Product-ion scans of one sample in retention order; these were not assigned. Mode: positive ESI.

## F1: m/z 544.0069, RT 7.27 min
m/z 544.0045 / 100, 542.3380 / 6, 542.0226 / 5, 541.3231 / 6, 540.8615 / 7, 539.3453 / 5, 537.3457 / 4, 537.0211 / 6, 507.3152 / 5, 487.3619 / 5, 444.6658 / 4, 354.9026 / 6, 311.0732 / 4, 291.1082 / 4, 232.1399 / 7, 221.1388 / 4, 175.0946 / 6, 168.1010 / 5, 144.0777 / 7, 133.0883 / 9, 117.0908 / 5, 85.1011 / 5

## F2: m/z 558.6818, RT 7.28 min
m/z 558.6808 / 100, 556.6649 / 12, 552.0341 / 5, 509.2039 / 4, 475.4254 / 5, 463.2572 / 4, 457.7242 / 5, 412.2965 / 4, 366.2702 / 4, 344.2580 / 8, 302.1668 / 4, 254.1333 / 6, 249.0180 / 4, 210.1138 / 7, 189.1172 / 6, 166.0892 / 4, 155.1095 / 4, 144.0772 / 8, 137.1118 / 7, 133.0840 / 4, 89.0595 / 6, 80.0558 / 5

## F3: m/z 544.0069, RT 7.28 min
m/z 544.0027 / 100, 542.3561 / 9, 541.3911 / 6, 540.8536 / 15, 524.4334 / 6, 508.4243 / 7, 496.5681 / 6, 435.3425 / 8, 419.2250 / 7, 411.2427 / 6, 373.2657 / 8, 371.0087 / 6, 288.1208 / 5, 210.1223 / 6, 207.0033 / 7, 199.1263 / 6, 188.1016 / 7, 177.1145 / 7, 144.0775 / 9, 118.0924 / 7, 117.0940 / 5, 115.0579 / 6

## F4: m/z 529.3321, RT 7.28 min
m/z 529.3315 / 100, 527.6699 / 7, 526.3480 / 10, 520.3177 / 6, 517.3347 / 6, 510.7857 / 7, 504.0453 / 6, 475.1617 / 6, 416.0329 / 6, 393.2040 / 6, 332.1924 / 8, 325.6690 / 7, 313.2747 / 6, 307.1353 / 5, 300.2376 / 8, 251.0786 / 5, 244.1720 / 5, 232.1166 / 9, 207.0488 / 6, 144.0752 / 8, 135.1010 / 10, 133.0905 / 8

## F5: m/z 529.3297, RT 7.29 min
m/z 529.3312 / 100, 527.6801 / 6, 527.3940 / 6, 527.3148 / 5, 493.3299 / 5, 447.2522 / 4, 409.2634 / 4, 319.2229 / 3, 310.8780 / 4, 309.1654 / 4, 295.0475 / 3, 287.1486 / 3, 265.1619 / 3, 254.1470 / 6, 232.1316 / 4, 228.9675 / 3, 221.1285 / 3, 177.1080 / 4, 166.0869 / 4, 133.0863 / 11, 123.0462 / 4, 89.0601 / 8

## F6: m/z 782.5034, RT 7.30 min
m/z 782.4949 / 100, 780.5388 / 30, 780.0209 / 18, 779.9902 / 18, 779.9344 / 11, 779.5366 / 21, 639.3425 / 8, 609.4340 / 7, 556.0799 / 7, 519.3523 / 7, 512.7758 / 8, 443.3196 / 14, 439.3671 / 7, 353.7191 / 9, 308.1534 / 8, 265.1582 / 7, 219.0547 / 7, 210.1227 / 8, 195.1234 / 7, 177.0961 / 10, 155.0983 / 11, 117.0890 / 7

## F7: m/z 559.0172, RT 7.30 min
m/z 559.0114 / 100, 537.2194 / 14, 523.3396 / 14, 513.3236 / 16, 497.3377 / 14, 465.8854 / 21, 441.3199 / 19, 415.2836 / 12, 413.0545 / 12, 397.2833 / 18, 383.1862 / 12, 377.2066 / 12, 305.1573 / 15, 297.8462 / 13, 284.0771 / 12, 261.1578 / 15, 233.0727 / 12, 188.1029 / 16, 175.1326 / 30, 133.0875 / 21, 99.0806 / 12, 89.0600 / 28

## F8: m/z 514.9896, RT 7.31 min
m/z 514.9870 / 100, 513.3270 / 14, 512.9843 / 7, 512.3565 / 9, 510.7719 / 6, 482.7287 / 7, 471.7907 / 6, 441.3155 / 7, 421.2332 / 8, 374.7836 / 9, 269.9824 / 9, 265.1719 / 9, 256.1855 / 6, 248.9790 / 10, 232.1367 / 7, 228.8056 / 10, 213.7742 / 9, 188.1046 / 7, 177.1111 / 7, 157.0897 / 6, 83.0883 / 6, 80.0530 / 7

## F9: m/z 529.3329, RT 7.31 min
m/z 529.3275 / 100, 527.3951 / 5, 527.3392 / 9, 525.2814 / 5, 515.3729 / 5, 504.8022 / 8, 491.2886 / 5, 377.2169 / 5, 354.9995 / 6, 333.2340 / 6, 317.1671 / 8, 261.1264 / 5, 197.0490 / 8, 188.1026 / 9, 187.1513 / 5, 186.1178 / 5, 144.0714 / 9, 133.0904 / 10, 117.0962 / 5, 107.0825 / 5, 89.0586 / 6, 85.1017 / 9

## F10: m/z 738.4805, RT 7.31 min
m/z 738.4727 / 100, 736.5060 / 13, 736.2128 / 4, 736.0138 / 6, 735.5338 / 3, 730.7420 / 4, 728.2695 / 4, 722.9172 / 5, 701.3751 / 3, 646.7131 / 3, 577.3715 / 3, 549.2877 / 3, 441.2620 / 4, 357.3415 / 3, 315.9884 / 3, 287.1445 / 5, 265.1659 / 3, 227.1221 / 3, 221.1328 / 6, 208.1308 / 4, 177.1101 / 6, 87.0423 / 3

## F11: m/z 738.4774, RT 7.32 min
m/z 738.4755 / 100, 736.6273 / 2, 736.4968 / 8, 736.0059 / 13, 735.5203 / 3, 571.8434 / 2, 386.2415 / 2, 335.1425 / 2, 311.2567 / 3, 311.1876 / 2, 253.1225 / 2, 245.1384 / 2, 243.1516 / 4, 225.2491 / 3, 221.1241 / 2, 211.0771 / 2, 199.1239 / 2, 198.1829 / 2, 177.1123 / 3, 172.0779 / 2, 133.0823 / 3, 89.0596 / 3

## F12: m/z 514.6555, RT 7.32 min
m/z 514.6514 / 100, 512.5972 / 14, 480.2438 / 8, 463.3148 / 8, 457.3171 / 8, 454.3458 / 8, 438.9876 / 13, 422.7261 / 8, 407.2303 / 9, 362.2737 / 16, 333.1882 / 9, 298.0722 / 10, 269.0717 / 10, 229.1619 / 8, 227.1249 / 8, 216.0435 / 9, 209.1606 / 12, 187.0940 / 14, 177.1618 / 12, 101.0511 / 9, 89.0556 / 11

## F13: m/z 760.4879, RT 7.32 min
m/z 760.4843 / 100, 758.9672 / 4, 758.5121 / 19, 758.0084 / 12, 756.9464 / 3, 741.4865 / 3, 716.4467 / 3, 662.1855 / 4, 649.5045 / 3, 601.9904 / 3, 577.4851 / 3, 544.6687 / 3, 472.9955 / 4, 437.1843 / 4, 431.2648 / 3, 410.2949 / 3, 309.1929 / 3, 283.0588 / 5, 273.1330 / 4, 155.0945 / 3, 133.0857 / 3, 120.0501 / 3

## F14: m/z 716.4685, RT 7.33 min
m/z 716.4645 / 100, 714.4885 / 14, 695.4446 / 4, 543.4553 / 4, 486.4424 / 4, 464.2526 / 5, 388.7807 / 4, 353.2260 / 5, 322.2472 / 4, 319.1599 / 5, 313.3051 / 7, 299.9286 / 4, 287.1921 / 5, 286.8901 / 4, 265.1847 / 5, 245.1553 / 6, 184.0700 / 4, 178.1043 / 4, 177.1155 / 8, 140.9006 / 5, 117.0910 / 4, 80.0539 / 5

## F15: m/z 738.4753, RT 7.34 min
m/z 738.4708 / 100, 736.5001 / 11, 735.9921 / 11, 735.5270 / 8, 735.4653 / 7, 727.4757 / 3, 707.0292 / 4, 621.4549 / 3, 574.4918 / 2, 450.2635 / 3, 415.0999 / 3, 388.7919 / 3, 338.9870 / 3, 331.1975 / 3, 313.3046 / 3, 243.1637 / 4, 239.1148 / 2, 199.1319 / 3, 188.1097 / 3, 166.0900 / 3, 144.0876 / 3, 117.0909 / 3

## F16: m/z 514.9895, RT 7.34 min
m/z 514.9881 / 100, 480.3140 / 28, 473.3552 / 22, 455.2773 / 20, 453.3265 / 22, 446.3169 / 22, 444.9864 / 26, 439.3575 / 26, 433.2882 / 23, 399.7495 / 19, 383.1638 / 26, 377.1846 / 39, 366.2845 / 23, 364.0817 / 25, 359.2227 / 24, 331.2248 / 24, 217.1921 / 23, 206.9697 / 29, 180.1114 / 25, 166.0881 / 25, 144.0784 / 48, 81.0268 / 24

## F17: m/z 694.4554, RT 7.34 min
m/z 694.4489 / 100, 692.4871 / 7, 691.9711 / 11, 683.4523 / 5, 419.3162 / 3, 362.2282 / 3, 331.2332 / 5, 322.2151 / 4, 309.1815 / 4, 265.1657 / 4, 265.1379 / 4, 244.1508 / 3, 239.1559 / 6, 234.1431 / 4, 206.1350 / 6, 191.1804 / 3, 177.1117 / 9, 115.0740 / 3, 102.0689 / 4, 90.0611 / 3, 83.0892 / 4, 80.0547 / 7

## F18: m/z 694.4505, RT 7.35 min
m/z 694.4490 / 100, 692.5977 / 2, 692.4839 / 4, 692.4142 / 2, 691.9709 / 16, 683.9553 / 3, 683.4550 / 2, 525.9653 / 2, 520.3072 / 2, 485.3021 / 2, 313.3125 / 2, 265.1697 / 2, 247.2064 / 2, 243.1535 / 3, 235.1652 / 2, 221.1363 / 4, 199.1220 / 3, 199.0582 / 2, 177.1125 / 3, 173.0791 / 2, 133.0845 / 2, 89.0618 / 5

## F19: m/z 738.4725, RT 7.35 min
m/z 738.4763 / 100, 736.5025 / 30, 735.9921 / 9, 735.5299 / 6, 735.4809 / 7, 735.2637 / 4, 725.0114 / 4, 709.9837 / 7, 701.9769 / 3, 672.4619 / 4, 657.4046 / 3, 614.2781 / 4, 526.6467 / 4, 401.2364 / 4, 377.2389 / 4, 309.2328 / 5, 222.1419 / 4, 222.0866 / 4, 221.1356 / 5, 133.0863 / 4, 99.1129 / 6, 89.0608 / 5

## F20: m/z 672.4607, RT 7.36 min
m/z 670.4268 / 41, 669.9523 / 81, 669.4230 / 51, 658.1619 / 44, 640.3772 / 43, 628.3011 / 40, 617.4731 / 40, 617.3006 / 35, 560.8256 / 34, 313.3009 / 35, 253.0400 / 35, 243.1525 / 70, 236.1449 / 34, 211.0938 / 63, 199.1214 / 41, 157.1352 / 36, 133.0876 / 100, 117.0874 / 43, 107.0696 / 34, 89.0586 / 81, 87.0456 / 34, 83.0842 / 42

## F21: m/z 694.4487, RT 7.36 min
m/z 694.4479 / 100, 692.9414 / 2, 692.4664 / 7, 691.9821 / 8, 691.4691 / 2, 690.9109 / 1, 683.9448 / 2, 672.4540 / 1, 503.3000 / 1, 477.3502 / 2, 344.7695 / 2, 322.2385 / 1, 320.6824 / 2, 313.3117 / 2, 300.1572 / 2, 276.1584 / 1, 243.1564 / 1, 184.0731 / 1, 177.1129 / 3, 157.1019 / 1, 133.0866 / 7, 89.0620 / 3

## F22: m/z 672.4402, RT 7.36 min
m/z 672.4363 / 100, 670.9372 / 5, 669.9486 / 7, 669.3990 / 5, 661.9526 / 4, 634.0418 / 3, 584.1976 / 3, 455.9731 / 4, 419.2354 / 3, 388.2778 / 3, 372.2507 / 3, 357.3245 / 3, 344.2551 / 3, 313.3098 / 3, 243.1567 / 3, 232.1291 / 4, 221.1357 / 4, 217.1156 / 3, 186.1221 / 3, 141.1609 / 3, 133.0839 / 5, 89.0576 / 6

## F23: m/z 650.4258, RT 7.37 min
m/z 650.4257 / 100, 648.4438 / 6, 647.4507 / 11, 445.2909 / 5, 397.2362 / 6, 364.2842 / 5, 346.2352 / 6, 295.1981 / 5, 289.0505 / 4, 255.0284 / 4, 243.1503 / 5, 215.1463 / 4, 199.1273 / 4, 193.1270 / 5, 189.1345 / 5, 186.1226 / 4, 177.1118 / 6, 133.0843 / 10, 124.0770 / 6, 103.0827 / 7, 102.0730 / 5, 89.0598 / 7

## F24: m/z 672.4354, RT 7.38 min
m/z 672.4345 / 100, 670.4517 / 5, 670.3345 / 2, 669.9547 / 8, 669.4292 / 3, 661.4462 / 2, 593.3717 / 1, 419.2282 / 2, 366.2928 / 2, 343.7823 / 2, 342.2077 / 1, 251.1510 / 2, 212.1387 / 1, 200.1156 / 1, 198.8559 / 1, 186.1261 / 1, 177.1137 / 3, 166.0933 / 2, 155.0953 / 2, 133.0869 / 3, 117.0948 / 1, 89.0600 / 2

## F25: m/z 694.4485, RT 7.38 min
m/z 694.4471 / 100, 692.4726 / 9, 691.9763 / 12, 691.9361 / 4, 691.5215 / 3, 691.4938 / 3, 684.4848 / 3, 683.4529 / 3, 648.2823 / 2, 499.2827 / 2, 437.3287 / 3, 379.1280 / 3, 368.7587 / 2, 336.0742 / 2, 313.9958 / 3, 233.0637 / 3, 199.1332 / 3, 177.1041 / 3, 175.1020 / 3, 89.0610 / 4, 87.0460 / 3, 85.0884 / 3

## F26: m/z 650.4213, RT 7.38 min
m/z 650.4223 / 100, 648.4418 / 4, 647.9540 / 5, 647.9055 / 3, 644.3940 / 3, 639.7709 / 3, 409.3048 / 3, 313.3095 / 3, 288.2294 / 3, 273.1697 / 3, 265.1711 / 3, 219.1572 / 3, 177.1066 / 3, 175.1253 / 3, 168.1123 / 3, 161.1095 / 3, 144.0766 / 3, 133.0826 / 4, 117.0897 / 7, 107.0677 / 3, 89.0602 / 6, 86.0992 / 3

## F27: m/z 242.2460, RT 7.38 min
m/z 242.2492 / 100, 186.1085 / 7, 84.0826 / 4

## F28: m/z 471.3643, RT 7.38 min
m/z 471.3633 / 100, 469.3398 / 8, 469.3072 / 3, 468.9530 / 6, 468.4037 / 3, 467.4746 / 3, 454.3069 / 4, 453.3358 / 5, 400.9766 / 3, 365.0642 / 3, 219.1729 / 4, 217.1216 / 4, 215.0874 / 5, 205.1899 / 4, 187.1528 / 6, 179.0714 / 3, 171.1151 / 5, 166.0906 / 5, 137.0975 / 4, 124.0792 / 5, 117.0903 / 4, 109.1015 / 3

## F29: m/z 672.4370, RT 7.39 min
m/z 672.4335 / 100, 670.4425 / 4, 669.9514 / 5, 661.4510 / 3, 657.2819 / 2, 621.4125 / 2, 549.8687 / 2, 465.3480 / 2, 418.2921 / 2, 414.2329 / 3, 349.2022 / 2, 344.2407 / 2, 326.1869 / 2, 287.1905 / 2, 240.1605 / 2, 215.1659 / 3, 209.0764 / 2, 208.1371 / 2, 155.0990 / 2, 144.0762 / 2, 133.0823 / 4, 108.0745 / 2

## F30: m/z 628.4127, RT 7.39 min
m/z 628.4052 / 100, 626.4355 / 7, 625.9165 / 4, 617.4243 / 4, 606.9052 / 3, 589.3829 / 3, 463.2807 / 2, 337.1637 / 3, 244.1601 / 3, 243.1488 / 3, 217.0965 / 3, 215.1410 / 2, 199.1210 / 3, 194.9933 / 2, 189.0791 / 3, 186.1269 / 3, 135.0735 / 3, 133.0858 / 7, 123.0394 / 3, 102.0683 / 3, 97.0722 / 3, 89.0605 / 4

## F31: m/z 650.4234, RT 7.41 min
m/z 650.4210 / 100, 648.4269 / 2, 647.9387 / 4, 647.4602 / 3, 647.4152 / 2, 647.2913 / 2, 639.4150 / 3, 563.2418 / 2, 528.3129 / 2, 400.2711 / 2, 388.2786 / 2, 353.2220 / 2, 343.1456 / 2, 320.1739 / 2, 293.1598 / 2, 235.1597 / 2, 215.1443 / 4, 186.1219 / 2, 177.1098 / 5, 157.1092 / 2, 133.0847 / 4, 89.0611 / 2

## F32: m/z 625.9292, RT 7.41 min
m/z 625.9279 / 5, 624.0352 / 23, 623.0328 / 100, 622.0298 / 38, 559.0125 / 4, 558.0161 / 4, 541.0067 / 3, 540.0027 / 8, 477.9838 / 5, 415.9727 / 5, 413.9762 / 4, 331.9408 / 6, 287.9439 / 4, 254.1404 / 4, 248.9101 / 3, 247.9325 / 6, 246.9246 / 5, 245.9379 / 6, 243.9394 / 4, 212.9259 / 4, 177.1105 / 3, 87.0438 / 4

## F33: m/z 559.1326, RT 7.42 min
m/z 559.1304 / 100, 557.2643 / 5, 556.3686 / 5, 553.6287 / 5, 498.3503 / 4, 447.3058 / 5, 357.0718 / 5, 301.0617 / 6, 287.0026 / 5, 285.2440 / 5, 285.0221 / 7, 276.2314 / 6, 262.9449 / 4, 244.0227 / 5, 233.1792 / 6, 199.1218 / 6, 186.1203 / 5, 155.1822 / 5, 151.0622 / 6, 141.1663 / 7, 99.1202 / 5, 89.0592 / 10

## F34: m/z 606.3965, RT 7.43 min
m/z 606.3951 / 100, 604.8945 / 1, 604.4159 / 2, 603.9215 / 5, 603.4057 / 1, 596.4050 / 1, 595.9096 / 1, 595.3951 / 1, 594.5950 / 1, 541.3983 / 1, 313.3153 / 2, 243.1501 / 2, 225.2599 / 1, 221.1366 / 2, 177.1104 / 4, 168.1090 / 1, 166.0895 / 1, 155.1040 / 1, 144.0771 / 2, 133.0822 / 5, 113.1359 / 1, 89.0552 / 1

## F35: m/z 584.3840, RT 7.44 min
m/z 584.3826 / 100, 582.4117 / 2, 582.3829 / 2, 581.9087 / 2, 581.3840 / 2, 563.4033 / 2, 553.3118 / 2, 551.4724 / 2, 461.2611 / 3, 331.1781 / 2, 300.2286 / 2, 276.1475 / 1, 247.1590 / 2, 199.1248 / 2, 188.0991 / 2, 177.1141 / 3, 166.0886 / 1, 155.1084 / 2, 133.0853 / 3, 107.0683 / 1, 89.0594 / 4, 85.1050 / 3

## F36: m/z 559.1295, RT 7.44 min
m/z 559.1334 / 100, 517.3140 / 8, 507.1896 / 6, 437.2080 / 7, 419.2272 / 6, 391.7606 / 7, 374.1061 / 8, 373.1050 / 8, 332.2191 / 6, 329.1426 / 6, 251.9599 / 6, 233.0859 / 6, 226.0598 / 5, 225.0876 / 6, 209.9999 / 5, 199.1232 / 7, 191.9826 / 6, 177.1109 / 8, 170.0882 / 5, 166.0863 / 9, 150.0446 / 8, 85.0983 / 8

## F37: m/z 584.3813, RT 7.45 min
m/z 584.3831 / 100, 582.4182 / 1, 581.9083 / 2, 581.3727 / 1, 573.3903 / 2, 483.3802 / 1, 461.2584 / 2, 344.2454 / 1, 283.1832 / 1, 221.1711 / 1, 221.1379 / 1, 188.1036 / 1, 177.1082 / 3, 166.0914 / 1, 155.0972 / 2, 144.0746 / 3, 142.1707 / 1, 133.1751 / 1, 133.0840 / 3, 89.0589 / 2, 85.1042 / 1, 80.0555 / 1

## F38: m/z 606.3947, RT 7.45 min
m/z 606.3937 / 100, 604.4213 / 7, 603.7830 / 2, 603.3458 / 3, 595.8951 / 3, 483.2868 / 2, 478.1139 / 2, 467.3674 / 2, 461.2673 / 2, 397.8279 / 2, 365.0453 / 2, 309.1867 / 2, 243.1466 / 2, 221.1401 / 5, 219.1237 / 2, 217.0979 / 2, 177.1215 / 2, 158.9076 / 2, 157.0820 / 2, 146.0356 / 2, 133.0919 / 3, 89.0591 / 5

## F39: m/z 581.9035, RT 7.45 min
m/z 581.9042 / 89, 580.3381 / 68, 573.8951 / 44, 573.3871 / 71, 542.7728 / 37, 454.3190 / 35, 437.2285 / 32, 428.7764 / 33, 424.0460 / 32, 393.2841 / 35, 366.2650 / 56, 329.2862 / 33, 313.2969 / 32, 287.1680 / 48, 243.1540 / 43, 199.1251 / 100, 188.0996 / 60, 166.0923 / 39, 134.0826 / 40, 133.0892 / 60, 126.1391 / 32, 102.0657 / 39

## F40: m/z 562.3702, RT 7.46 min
m/z 562.3687 / 100, 560.3896 / 2, 560.1292 / 2, 559.9031 / 5, 559.8588 / 2, 559.4059 / 2, 559.1266 / 4, 556.8340 / 2, 276.1570 / 2, 221.1366 / 2, 203.0974 / 2, 199.1264 / 3, 177.1070 / 2, 166.0932 / 2, 133.0835 / 5, 125.0801 / 2, 124.0792 / 2, 118.0943 / 2, 111.0711 / 2, 99.0421 / 2, 89.0598 / 2, 85.1007 / 2

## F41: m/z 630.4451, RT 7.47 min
m/z 628.9137 / 95, 628.6825 / 6, 628.4114 / 100, 627.7514 / 6, 621.4299 / 6, 577.8036 / 6, 562.8646 / 8, 562.3782 / 6, 505.3327 / 11, 437.3330 / 6, 389.2493 / 11, 331.2136 / 11, 302.2089 / 10, 293.2010 / 7, 273.1865 / 17, 215.1430 / 23, 199.1278 / 7, 187.1254 / 11, 186.1305 / 29, 177.1215 / 8, 144.0714 / 5, 117.0886 / 6

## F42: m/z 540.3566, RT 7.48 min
m/z 540.3569 / 100, 538.4548 / 2, 538.3914 / 3, 537.3551 / 3, 529.3518 / 4, 519.4595 / 3, 498.3503 / 2, 486.3430 / 3, 417.2372 / 3, 393.2682 / 2, 381.3489 / 2, 311.2420 / 2, 296.1190 / 2, 286.9950 / 2, 243.2023 / 2, 243.1422 / 2, 199.1236 / 2, 177.1153 / 6, 177.0105 / 2, 168.1065 / 2, 155.1006 / 2, 133.0883 / 9

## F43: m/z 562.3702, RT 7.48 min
m/z 562.3704 / 100, 560.3918 / 5, 560.1317 / 6, 559.4205 / 2, 559.3790 / 2, 559.1344 / 6, 552.3907 / 3, 544.0233 / 2, 439.7335 / 2, 439.2482 / 3, 394.2245 / 2, 366.2705 / 3, 347.2652 / 2, 341.2488 / 2, 328.2313 / 2, 288.9708 / 2, 166.0882 / 2, 145.1038 / 2, 144.0755 / 3, 141.1657 / 2, 133.0866 / 7, 89.0607 / 6

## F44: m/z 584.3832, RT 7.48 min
m/z 584.3817 / 100, 582.4138 / 3, 581.9030 / 3, 551.8763 / 2, 540.8568 / 2, 483.3430 / 2, 471.3231 / 2, 382.9780 / 2, 333.1850 / 2, 313.3068 / 2, 301.2097 / 2, 298.6812 / 2, 232.1344 / 2, 221.1373 / 4, 197.1313 / 2, 186.9594 / 2, 155.0931 / 2, 144.0749 / 2, 140.0755 / 2, 133.0853 / 2, 119.0808 / 2, 89.0600 / 5

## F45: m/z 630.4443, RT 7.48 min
m/z 628.9061 / 75, 628.4112 / 100, 570.3010 / 11, 563.3660 / 23, 508.1746 / 7, 505.3343 / 13, 447.2860 / 9, 445.2748 / 18, 443.3210 / 8, 389.2649 / 13, 387.2412 / 9, 387.2076 / 8, 331.2455 / 14, 273.1893 / 24, 233.1758 / 10, 219.0400 / 8, 215.1438 / 18, 186.1265 / 14, 175.1415 / 7, 133.0812 / 7, 117.0908 / 21, 77.0607 / 7

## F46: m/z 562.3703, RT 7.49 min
m/z 562.3721 / 100, 560.3881 / 4, 559.8866 / 3, 559.3709 / 2, 559.3301 / 4, 552.3840 / 3, 551.8770 / 3, 496.3151 / 2, 439.2411 / 2, 344.2394 / 2, 279.1393 / 2, 269.2935 / 2, 210.1153 / 2, 199.1216 / 3, 195.1216 / 3, 188.1030 / 2, 177.1171 / 2, 166.0922 / 2, 144.0717 / 2, 134.0900 / 2, 102.0676 / 2, 80.0526 / 3

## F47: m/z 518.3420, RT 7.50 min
m/z 518.3423 / 100, 516.3691 / 4, 515.8694 / 2, 515.3738 / 2, 507.8541 / 2, 507.3523 / 2, 498.3713 / 2, 492.7959 / 1, 479.3518 / 1, 478.2996 / 1, 445.2016 / 2, 419.3765 / 1, 395.2256 / 5, 305.1981 / 2, 300.7308 / 2, 177.1134 / 1, 166.0899 / 4, 156.1042 / 2, 155.0977 / 2, 146.0836 / 2, 133.0807 / 2, 99.1136 / 2

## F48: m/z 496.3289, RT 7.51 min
m/z 496.3310 / 100, 494.3265 / 4, 493.8203 / 6, 493.3366 / 5, 485.3926 / 4, 485.3330 / 8, 419.1485 / 3, 408.7857 / 4, 391.2351 / 4, 373.1983 / 4, 265.1624 / 4, 244.1505 / 4, 215.1395 / 3, 177.1192 / 5, 164.1093 / 7, 155.0994 / 11, 133.0861 / 6, 131.0657 / 4, 90.0650 / 9, 89.0517 / 3, 85.1024 / 6, 80.0548 / 4

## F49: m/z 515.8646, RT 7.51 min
m/z 507.8543 / 50, 507.3475 / 69, 482.3787 / 36, 479.3306 / 36, 395.2274 / 88, 298.8101 / 39, 283.1807 / 36, 276.1568 / 36, 265.1641 / 47, 255.1377 / 48, 254.8776 / 44, 254.1326 / 33, 251.1352 / 48, 245.1360 / 33, 221.1525 / 38, 177.1137 / 41, 166.0740 / 100, 133.0826 / 67, 129.0749 / 45, 117.0943 / 36, 106.0753 / 53, 89.0607 / 53

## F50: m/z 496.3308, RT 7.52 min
m/z 496.3298 / 100, 494.3215 / 2, 493.3094 / 3, 485.3228 / 2, 479.3678 / 2, 460.8450 / 2, 453.0352 / 1, 421.3415 / 1, 366.2649 / 3, 232.1328 / 2, 221.1396 / 3, 211.1245 / 1, 210.1146 / 3, 188.1055 / 1, 185.0526 / 2, 177.1107 / 4, 166.0826 / 2, 136.0132 / 1, 133.0844 / 4, 124.0796 / 1, 89.0604 / 3, 85.0994 / 2

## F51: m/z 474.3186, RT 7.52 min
m/z 474.3196 / 100, 472.3651 / 10, 471.3701 / 10, 471.3395 / 9, 471.2499 / 6, 439.3063 / 7, 435.1433 / 9, 428.3577 / 7, 426.0328 / 6, 401.9821 / 7, 353.2207 / 8, 352.2076 / 7, 265.1619 / 6, 205.1213 / 8, 204.1765 / 7, 191.0915 / 6, 185.1276 / 8, 175.1556 / 8, 175.1258 / 7, 159.1158 / 7, 155.1018 / 6, 89.0587 / 11

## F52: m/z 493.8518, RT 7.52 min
m/z 493.8585 / 29, 491.3196 / 34, 471.3184 / 30, 467.8360 / 43, 455.3528 / 45, 437.2523 / 36, 373.2116 / 29, 352.2132 / 29, 327.0508 / 27, 283.1779 / 27, 277.1594 / 29, 276.1512 / 32, 269.8040 / 35, 240.1345 / 42, 175.1097 / 29, 174.9898 / 43, 155.0995 / 40, 151.0657 / 35, 133.0850 / 100, 128.9556 / 27, 113.1314 / 34, 89.0617 / 64

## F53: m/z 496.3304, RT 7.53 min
m/z 496.3291 / 100, 494.3477 / 2, 494.3111 / 2, 493.8787 / 3, 493.8272 / 1, 493.3253 / 2, 481.3591 / 2, 463.3224 / 1, 455.3359 / 1, 441.3521 / 1, 437.2327 / 1, 425.6862 / 1, 373.2086 / 3, 285.2869 / 2, 232.1273 / 4, 199.1180 / 3, 188.1048 / 2, 166.0901 / 2, 146.0932 / 2, 133.0845 / 7, 89.0596 / 5, 85.1031 / 1

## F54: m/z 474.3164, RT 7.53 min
m/z 474.3152 / 100, 472.4024 / 6, 472.3079 / 4, 471.3154 / 5, 457.1608 / 4, 455.3544 / 4, 455.3152 / 4, 447.3688 / 4, 427.3557 / 8, 411.3494 / 4, 362.2203 / 6, 307.1806 / 6, 234.1519 / 7, 230.1272 / 4, 221.1362 / 5, 218.1977 / 4, 211.1490 / 3, 177.1108 / 12, 175.1479 / 4, 166.0895 / 4, 133.0854 / 8, 124.0840 / 5

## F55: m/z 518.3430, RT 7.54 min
m/z 518.3440 / 100, 516.3597 / 2, 515.8719 / 4, 515.8289 / 3, 515.2992 / 3, 508.8748 / 2, 508.3534 / 2, 507.3264 / 2, 477.3220 / 2, 474.8163 / 2, 452.7550 / 2, 419.2270 / 3, 344.7581 / 2, 322.2596 / 3, 313.3005 / 2, 269.2712 / 2, 248.0962 / 2, 232.1308 / 5, 210.1148 / 3, 187.1506 / 3, 133.0835 / 2, 76.8911 / 2

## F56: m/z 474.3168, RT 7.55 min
m/z 474.3170 / 100, 472.3446 / 2, 456.9578 / 1, 454.3653 / 2, 452.2945 / 2, 439.3219 / 1, 359.2200 / 2, 333.1924 / 1, 305.0397 / 2, 271.1299 / 2, 210.1229 / 2, 209.1134 / 1, 207.0969 / 2, 203.1676 / 2, 177.1158 / 2, 137.0069 / 2, 133.0878 / 3, 124.0791 / 2, 121.0964 / 1, 99.1237 / 2, 89.0596 / 3, 85.1033 / 1

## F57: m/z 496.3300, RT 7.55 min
m/z 496.3293 / 100, 481.3716 / 8, 481.3040 / 3, 472.3061 / 4, 452.9708 / 4, 437.2461 / 3, 384.7424 / 5, 313.2708 / 2, 281.0651 / 4, 227.1303 / 3, 189.1096 / 4, 182.0030 / 4, 177.1184 / 3, 166.0900 / 5, 155.0962 / 3, 151.0793 / 5, 144.0728 / 4, 135.0753 / 6, 133.0844 / 4, 99.0436 / 5, 89.0602 / 8, 80.0521 / 4

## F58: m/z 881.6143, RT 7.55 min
m/z 881.6226 / 100, 877.6820 / 4, 861.0746 / 2, 794.8312 / 2, 742.5245 / 2, 704.4512 / 3, 702.1252 / 2, 676.3017 / 3, 662.5114 / 2, 623.4766 / 2, 615.0309 / 2, 564.3225 / 2, 545.3566 / 2, 487.2032 / 2, 453.3743 / 2, 426.0314 / 2, 421.3177 / 2, 394.2212 / 2, 331.2984 / 2, 283.0173 / 2, 230.8455 / 2, 205.1308 / 3

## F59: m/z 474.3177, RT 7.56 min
m/z 474.3179 / 100, 472.3270 / 3, 471.3134 / 3, 435.3893 / 4, 418.2399 / 4, 411.3503 / 3, 362.7379 / 4, 351.7003 / 3, 343.0101 / 3, 322.2608 / 3, 313.2176 / 4, 301.1634 / 4, 285.1784 / 4, 277.0226 / 4, 239.1215 / 3, 208.0905 / 3, 199.1295 / 7, 197.9366 / 3, 151.1107 / 5, 146.1146 / 4, 89.0587 / 4, 85.1010 / 4

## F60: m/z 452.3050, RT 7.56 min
m/z 452.3028 / 100, 450.2152 / 8, 449.7888 / 8, 449.3221 / 8, 449.2661 / 5, 437.3360 / 6, 435.3240 / 5, 417.2430 / 4, 337.1698 / 5, 331.1695 / 5, 324.1456 / 5, 267.2102 / 4, 238.1185 / 7, 233.1531 / 4, 233.0721 / 8, 215.1377 / 6, 200.1113 / 5, 182.0191 / 5, 175.0893 / 7, 163.0672 / 5, 111.0782 / 4, 80.0544 / 6

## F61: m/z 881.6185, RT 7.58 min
m/z 881.6215 / 100, 879.7394 / 2, 879.5783 / 3, 878.5583 / 4, 853.3594 / 2, 851.5599 / 2, 848.5378 / 1, 807.7859 / 2, 782.9393 / 1, 625.8860 / 2, 607.4745 / 1, 579.4399 / 2, 523.3572 / 1, 491.3158 / 1, 465.2404 / 1, 437.2030 / 1, 305.2451 / 1, 303.9389 / 2, 290.1331 / 2, 272.1053 / 2, 133.0785 / 2, 113.1317 / 1

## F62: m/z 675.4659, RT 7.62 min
m/z 675.4664 / 100, 672.9686 / 9, 671.9464 / 21, 671.8798 / 5, 671.4506 / 4, 634.9786 / 4, 619.4373 / 5, 618.4633 / 5, 617.4637 / 16, 464.2424 / 4, 331.1955 / 4, 319.1492 / 4, 306.1787 / 4, 273.0584 / 7, 250.1575 / 4, 247.1321 / 6, 239.1466 / 5, 190.0511 / 4, 185.0901 / 6, 176.0751 / 5, 117.0899 / 7, 116.0748 / 11

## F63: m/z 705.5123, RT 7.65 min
m/z 705.5145 / 100, 703.9239 / 1, 703.4432 / 1, 702.9565 / 1, 702.0960 / 1, 586.4485 / 1, 536.3338 / 2, 518.3444 / 1, 455.3083 / 1, 447.3253 / 1, 387.2268 / 1, 385.1382 / 1, 375.2979 / 1, 337.1930 / 2, 290.0262 / 1, 253.1089 / 1, 243.1567 / 1, 233.0193 / 1, 199.1243 / 1, 157.1291 / 1, 124.9305 / 1, 89.0495 / 1
